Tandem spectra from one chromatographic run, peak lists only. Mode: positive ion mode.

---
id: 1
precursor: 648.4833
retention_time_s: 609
msms:
  177.0881: 77.20
  190.1239: 22.33
  245.1126: 27.59
  265.1792: 23.51
  286.1427: 90.43
  287.1492: 32.91
  304.1546: 58.84
  305.1503: 22.61
  309.2030: 26.76
  322.1633: 24.77
  337.2325: 35.62
  342.2062: 21.97
  378.2271: 100.00
  406.2232: 20.89
  462.2841: 27.59
  490.3591: 26.32
  646.2457: 23.86
  648.4758: 17.91

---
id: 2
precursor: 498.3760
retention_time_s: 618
msms:
  195.1179: 3.05
  207.1171: 100.00
  208.1254: 10.96
  223.1144: 5.35
  241.1060: 10.00
  257.9475: 3.11
  335.3318: 3.34
  411.4108: 3.58
  413.4192: 5.18

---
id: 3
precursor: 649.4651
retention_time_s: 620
msms:
  173.1337: 4.59
  191.1446: 3.92
  207.1369: 3.72
  213.0803: 8.73
  215.0442: 7.29
  286.1470: 6.49
  365.1978: 4.39
  425.2138: 3.59
  535.3354: 5.39
  536.3180: 4.39
  537.3401: 12.08
  538.3387: 7.98
  587.4291: 3.62
  589.4451: 8.89
  590.4365: 4.37
  637.4037: 3.67
  647.4459: 28.56
  649.4622: 100.00

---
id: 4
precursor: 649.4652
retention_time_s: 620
msms:
  192.1532: 4.18
  213.0758: 13.82
  215.0468: 4.89
  215.0820: 3.84
  216.0487: 4.61
  286.1439: 3.58
  294.1327: 3.56
  425.2118: 3.86
  477.3184: 4.29
  535.3190: 7.83
  535.3508: 6.50
  536.3324: 3.82
  537.3395: 9.42
  538.3531: 4.08
  589.4531: 17.22
  590.4429: 6.26
  647.4452: 23.00
  649.4638: 100.00

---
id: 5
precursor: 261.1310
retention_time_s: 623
msms:
  170.0947: 14.10
  184.0962: 24.12
  203.0938: 10.76
  204.1445: 11.87
  208.8818: 9.65
  232.1465: 15.21
  259.0970: 5.19
  261.1325: 100.00

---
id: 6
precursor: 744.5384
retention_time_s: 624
msms:
  216.1380: 1.96
  253.1030: 3.00
  269.1023: 1.84
  271.1185: 1.91
  280.1594: 1.66
  290.1393: 2.97
  308.1500: 12.17
  309.1510: 5.08
  310.1563: 2.17
  572.3948: 5.29
  603.5377: 2.59
  630.3958: 2.36
  632.4130: 3.61
  682.4921: 2.18
  684.5162: 14.27
  685.5206: 5.38
  742.5199: 10.38
  744.5363: 100.00

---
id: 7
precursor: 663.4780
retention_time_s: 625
msms:
  177.1661: 23.47
  187.0779: 52.44
  190.1226: 23.88
  215.0472: 91.65
  225.0941: 75.29
  227.1106: 36.52
  241.1185: 24.49
  251.1049: 23.27
  257.2266: 46.12
  309.1498: 29.59
  375.2279: 35.11
  391.2171: 24.49
  429.2658: 30.42
  495.2605: 34.28
  603.4748: 24.69
  604.4631: 26.54
  661.4664: 62.84
  663.4728: 100.00

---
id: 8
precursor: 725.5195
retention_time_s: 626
msms:
  250.1399: 9.25
  251.0910: 11.94
  251.1436: 5.78
  280.1588: 5.27
  290.1394: 5.58
  294.1346: 9.22
  299.2574: 8.62
  300.2583: 9.52
  308.1534: 13.88
  340.2133: 10.68
  356.1127: 5.34
  382.2201: 6.82
  452.3367: 6.07
  470.3405: 5.70
  483.2947: 22.50
  560.2726: 6.84
  723.4468: 5.53
  725.5190: 100.00

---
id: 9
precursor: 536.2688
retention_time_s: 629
msms:
  225.1306: 9.56
  261.2216: 3.65
  282.2795: 4.70
  295.2089: 100.00
  296.2128: 15.52
  297.2095: 5.94
  313.2173: 5.92
  369.2809: 12.46
  370.2856: 3.64

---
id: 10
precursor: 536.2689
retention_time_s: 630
msms:
  225.1319: 6.12
  251.0475: 3.32
  261.2202: 3.28
  277.2000: 3.35
  295.2091: 100.00
  296.2126: 16.30
  297.2119: 4.61
  313.2212: 5.15
  369.2837: 12.87
  370.2867: 3.04

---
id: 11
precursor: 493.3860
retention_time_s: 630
msms:
  193.1835: 3.19
  200.9762: 3.63
  207.1353: 3.30
  211.1198: 4.17
  223.1295: 3.00
  269.1342: 24.10
  295.2338: 3.04
  324.3367: 3.00
  328.2922: 3.00
  365.0556: 3.55
  381.2615: 100.00
  382.2630: 25.78
  382.4097: 5.71
  383.2721: 5.13
  392.3624: 4.50
  488.2473: 3.74
  490.3080: 3.37
  493.3860: 57.96

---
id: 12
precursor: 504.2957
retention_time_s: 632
msms:
  167.9942: 100.00
  168.9984: 8.64
  169.9901: 12.17
  189.1717: 6.25
  219.2122: 4.30
  220.2033: 3.18
  245.2252: 23.10
  252.0520: 4.73
  263.2355: 8.90
  268.0191: 4.46
  284.2997: 8.01
  292.0877: 3.61
  302.2888: 3.34
  324.3226: 4.03
  362.1898: 3.61
  408.7910: 3.54
  502.4449: 8.93
  502.5071: 3.44

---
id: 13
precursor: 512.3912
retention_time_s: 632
msms:
  205.0968: 15.38
  207.1176: 100.00
  208.1215: 23.68
  231.1756: 12.07
  241.1736: 13.27
  243.1017: 14.64
  254.2499: 28.20
  261.2209: 16.89
  282.2826: 16.59
  283.2860: 15.83
  338.3348: 16.44
  344.2506: 12.37
  380.3421: 13.72
  408.7946: 13.12
  429.3998: 12.22
  432.2595: 12.22
  509.4442: 22.78
  510.4271: 15.54

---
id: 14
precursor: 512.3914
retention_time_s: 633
msms:
  169.0139: 9.50
  176.0228: 6.71
  207.1170: 100.00
  208.1270: 13.60
  241.1082: 11.47
  249.1488: 8.27
  257.1009: 7.04
  329.2197: 7.95
  345.2150: 7.12
  365.3294: 6.80
  373.2515: 7.95
  435.3831: 7.21
  459.3990: 7.12
  475.4052: 6.88
  483.3758: 10.81
  498.2813: 7.86
  509.3752: 11.79
  509.5059: 8.11

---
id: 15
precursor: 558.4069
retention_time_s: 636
msms:
  177.0481: 7.75
  191.1782: 8.59
  212.0846: 15.31
  291.2547: 9.15
  306.1245: 54.35
  307.1280: 22.50
  325.1534: 8.22
  337.1627: 15.59
  363.3152: 9.62
  392.3774: 17.18
  432.2633: 77.88
  433.2701: 38.75
  449.2853: 12.70
  526.4561: 8.78
  530.3846: 10.08
  530.4568: 10.27
  538.3404: 8.50
  558.4063: 100.00

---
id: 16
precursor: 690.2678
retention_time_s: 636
msms:
  233.1131: 7.30
  245.1107: 4.61
  423.1879: 4.32
  441.2025: 8.66
  523.2796: 100.00
  524.2831: 29.71
  525.2815: 14.48
  526.2722: 4.18
  576.5114: 3.08
  577.5145: 3.81

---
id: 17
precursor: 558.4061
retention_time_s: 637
msms:
  265.2550: 6.51
  275.1443: 6.35
  278.0974: 6.51
  285.0053: 11.41
  298.2286: 6.74
  306.1256: 78.71
  307.1277: 12.52
  356.2443: 6.19
  358.2844: 6.35
  377.1747: 6.35
  392.3925: 23.61
  405.2414: 6.83
  432.2646: 100.00
  433.2791: 13.42
  475.3805: 7.39
  499.9607: 6.51
  515.2620: 6.19
  558.4043: 69.73

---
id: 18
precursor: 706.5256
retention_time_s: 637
msms:
  177.0895: 56.69
  193.1179: 27.54
  235.1656: 13.32
  265.1741: 61.28
  266.1776: 14.38
  336.2184: 14.14
  337.2353: 31.79
  377.3159: 24.18
  425.3241: 27.29
  437.2766: 14.47
  550.4076: 14.78
  591.5415: 28.10
  594.3979: 22.72
  633.4047: 16.83
  703.4823: 22.63
  704.4735: 24.43
  704.5869: 20.75
  706.5298: 100.00

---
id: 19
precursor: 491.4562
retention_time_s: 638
msms:
  284.2964: 100.00
  285.2993: 31.81
  286.3011: 3.86
  366.3731: 88.57
  367.3760: 30.62
  368.3767: 4.30

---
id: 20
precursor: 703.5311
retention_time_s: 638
msms:
  176.1563: 11.40
  177.0885: 52.20
  178.0880: 10.51
  193.1175: 20.75
  211.1516: 10.96
  265.1776: 68.46
  266.1830: 14.33
  337.2332: 100.00
  356.0782: 12.73
  359.0337: 14.33
  408.2043: 13.09
  422.3774: 11.84
  425.3202: 14.25
  426.3286: 11.31
  603.5505: 22.62
  617.3625: 12.20
  701.4504: 19.59
  701.5707: 13.45

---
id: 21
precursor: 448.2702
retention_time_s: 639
msms:
  167.9936: 92.33
  168.0176: 9.72
  168.9973: 34.67
  169.9897: 10.40
  170.0102: 7.91
  175.0555: 7.46
  213.1687: 6.10
  218.1975: 10.02
  273.1644: 5.95
  282.2932: 8.14
  304.3039: 6.86
  368.3840: 7.09
  401.4027: 6.78
  445.3154: 6.18
  445.4576: 24.79
  446.3924: 10.85
  446.4528: 15.60
  448.2714: 100.00

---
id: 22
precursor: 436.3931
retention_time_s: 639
msms:
  169.9993: 2.87
  173.0799: 4.00
  208.1209: 2.69
  215.1849: 3.20
  242.1923: 3.86
  242.2312: 2.95
  268.1697: 4.22
  269.2301: 4.07
  308.2499: 2.33
  311.2920: 2.44
  313.0984: 2.95
  324.2722: 11.42
  326.2785: 2.73
  350.2871: 6.11
  374.9011: 4.40
  419.3777: 2.55
  434.3769: 2.76
  436.3920: 100.00

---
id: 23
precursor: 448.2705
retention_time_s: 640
msms:
  167.9935: 100.00
  169.9887: 17.66
  178.0930: 10.68
  204.0478: 12.18
  249.2528: 10.08
  351.2191: 8.28
  363.3479: 8.88
  386.2882: 11.18
  393.2734: 18.66
  397.3989: 11.47
  400.4203: 8.18
  428.4216: 15.97
  444.4471: 8.08
  445.3109: 10.78
  445.4655: 9.58
  446.2694: 8.18
  446.3791: 10.78
  448.2714: 96.39

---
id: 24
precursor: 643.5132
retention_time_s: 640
msms:
  177.0896: 88.38
  178.0975: 10.71
  193.1189: 69.19
  194.1156: 7.10
  206.0421: 5.83
  209.1463: 8.17
  269.2207: 6.95
  337.2337: 100.00
  338.2334: 8.01
  353.2685: 16.65
  355.2428: 13.53
  382.2413: 6.36
  488.3023: 7.53
  497.3820: 43.95
  498.3870: 11.03
  516.4020: 6.31
  632.4221: 6.05
  641.4797: 6.20

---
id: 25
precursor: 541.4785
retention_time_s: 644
msms:
  168.0146: 8.12
  175.1693: 8.55
  214.1581: 6.24
  236.2365: 10.17
  237.0706: 7.43
  258.2477: 7.27
  284.2937: 27.52
  290.9933: 7.95
  291.0992: 8.81
  295.2165: 10.34
  343.1640: 6.92
  358.3517: 6.58
  425.3126: 7.86
  443.3762: 7.09
  474.4697: 18.72
  475.4692: 6.84
  538.4215: 6.32
  541.4808: 100.00

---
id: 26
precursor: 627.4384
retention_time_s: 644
msms:
  175.1408: 6.93
  211.1309: 5.74
  224.1058: 6.99
  233.1737: 5.94
  265.2056: 5.81
  303.2093: 6.67
  311.1589: 7.20
  345.2015: 8.05
  351.3678: 8.84
  352.2971: 6.20
  355.0788: 10.36
  429.2775: 11.29
  537.3188: 6.47
  608.3888: 6.87
  619.4144: 6.01
  625.4246: 6.40
  625.4738: 9.50
  627.4442: 100.00

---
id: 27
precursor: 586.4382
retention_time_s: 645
msms:
  362.1856: 7.77
  418.2534: 23.75
  419.2541: 7.57
  474.3117: 100.00
  475.3165: 31.23
  476.3208: 8.44
  530.3751: 26.00
  531.3778: 11.11
  586.4442: 4.37

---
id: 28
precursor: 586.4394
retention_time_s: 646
msms:
  324.2073: 4.46
  324.2256: 6.37
  362.1980: 3.76
  418.2510: 22.38
  474.3157: 100.00
  475.2500: 3.76
  475.3240: 33.52
  476.3278: 3.38
  504.3904: 3.57
  530.3766: 37.04
  531.3698: 9.63
  531.4290: 4.33
  532.3901: 4.65
  568.5601: 3.31
  583.4660: 6.37
  584.4760: 8.67
  586.4481: 6.05

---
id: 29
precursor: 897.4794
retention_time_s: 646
msms:
  246.1579: 10.12
  305.1792: 11.98
  373.0765: 10.28
  415.1772: 24.11
  416.1899: 13.83
  471.2494: 13.32
  513.2485: 19.40
  563.2335: 100.00
  564.2342: 57.18
  619.2899: 78.22
  620.2994: 97.46
  675.3582: 98.29
  677.3902: 12.99
  711.2863: 10.96
  712.2689: 11.47
  767.3284: 13.16
  808.0481: 10.79
  850.4843: 16.86

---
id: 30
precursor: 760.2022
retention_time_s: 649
msms:
  185.0765: 12.46
  223.0647: 39.09
  225.0619: 15.87
  268.9828: 22.95
  285.0161: 27.34
  299.0665: 34.99
  301.0620: 24.79
  355.0714: 100.00
  356.0746: 41.36
  359.0338: 20.12
  371.0965: 13.45
  373.1169: 14.45
  397.4263: 25.22
  738.5589: 13.17
  756.9763: 13.45
  757.5674: 67.97
  758.5776: 23.23
  758.6446: 18.13

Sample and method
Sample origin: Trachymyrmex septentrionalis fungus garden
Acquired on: maXis
Material: fungus garden
Method: C18 reversed phase, ESI, maXis Q-TOF
Extract: dichloromethane/methanol
Study: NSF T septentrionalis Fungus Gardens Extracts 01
